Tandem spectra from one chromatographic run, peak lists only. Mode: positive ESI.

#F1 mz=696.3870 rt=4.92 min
15-100% at m/z 693.3856,489.8791,431.2253,279.1534,693.9221,694.2426,460.9881,418.2533,321.0950,679.4468,274.1817,305.1721,561.3486,649.6786,500.2222,198.2443,252.1342,212.0611,351.2440,485.3617,323.0843,542.9301.

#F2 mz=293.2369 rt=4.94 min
15-100% at m/z 160.1313,189.8452.
0-15% at m/z 201.9828,123.0419,152.1040,154.0442,219.1792,291.2073,106.9540,111.0763,121.1069,153.0848,159.1166,141.1061,140.1055,156.0986,200.1542,161.1312,277.2221,275.2140,143.1726,275.1546.

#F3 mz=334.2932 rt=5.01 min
15-100% at m/z 316.2792,334.2967,141.0612,156.1608,225.2128,319.0656,155.1007,307.1464,279.2266,154.8183,158.9560,134.9989,229.0668,156.1309,277.1885,133.0751,242.2507,107.0837,211.0740.
0-15% at m/z 93.0647,331.9291,79.9006.

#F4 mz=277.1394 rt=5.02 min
15-100% at m/z 277.1435,101.0206,101.0606,109.0969,233.9539,237.1578,249.1852,123.0794.
0-15% at m/z 189.1658,257.2474,260.9343,161.1236,183.1383,234.9960,103.1197,275.1613,266.1419.

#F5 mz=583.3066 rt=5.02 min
15-100% at m/z 583.3082,395.2135,581.3229,563.2928,529.1038,262.1122,509.2533,359.2481,539.3517,580.3442,580.8575,102.0654,137.0554,277.1786,423.2127,255.1165,325.1910,338.1982,409.2235,512.3431,171.0999,219.9430.

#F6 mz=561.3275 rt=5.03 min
15-100% at m/z 373.2231,415.2323,559.3156,362.1200,561.3303,387.2284,245.1364,525.3146,329.1789,421.2453,253.1207,498.5005,155.1030,397.2104,135.0797,157.1195,229.2654,293.2170,360.2479,468.2151,335.1633,403.2259.

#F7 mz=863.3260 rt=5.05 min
15-100% at m/z 178.0585,177.0508,855.8899,247.0623,718.2564,178.0781,357.1424,175.0793,351.1559,709.3774,722.6792,823.6890,209.1123,493.2274,88.0296,145.0191,149.0538,219.1025,723.3962,355.9249,395.1983,455.1823.

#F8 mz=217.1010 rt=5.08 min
15-100% at m/z 217.1028,174.9893.
0-15% at m/z 132.0966,199.1336,198.9034,156.9676,215.1178,126.1205,194.0997,193.0006,175.8414,200.1402,128.9817,202.1158,186.1046,215.2550,198.0119.

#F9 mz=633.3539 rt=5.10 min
15-100% at m/z 633.3610,227.1232,631.4217,307.1883,155.1156,265.1527,590.1927,124.0794,293.1974,321.1877,429.2398,559.3419,576.7814,147.0804,267.1266,333.2138,443.1671,171.0999,417.1998,316.2883,547.3535,230.1464.

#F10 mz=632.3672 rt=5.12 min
15-100% at m/z 227.1252,560.3212,249.1129,139.1109,186.1127,455.0851,171.0973,235.1364,594.3821,613.5231,199.1027,470.2418,267.1558,280.0752,405.2509,265.1041,403.2464,590.3862,629.3550,283.1543,406.1127,615.3545.

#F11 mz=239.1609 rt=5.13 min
15-100% at m/z 239.1609,169.9720,223.1241,237.1119,204.0698,111.1162,153.0848,108.0538,203.0249,196.2041,197.1111.
0-15% at m/z 195.1046,209.0060,209.0521.

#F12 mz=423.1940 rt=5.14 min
15-100% at m/z 421.2510,376.1363,395.2144,420.2538,177.1262,313.1462,214.8609,309.1060,387.1654,411.2097,265.1364,144.0717,363.0791,407.3046,130.0483,389.1336,281.1419,299.2735,421.2042,198.0846,420.2008,205.1087.

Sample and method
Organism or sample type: Homo sapiens
Instrument: maXis
Extract: ethanol-water (1:1)
Material: skin swab
Clinical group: healthy
Method: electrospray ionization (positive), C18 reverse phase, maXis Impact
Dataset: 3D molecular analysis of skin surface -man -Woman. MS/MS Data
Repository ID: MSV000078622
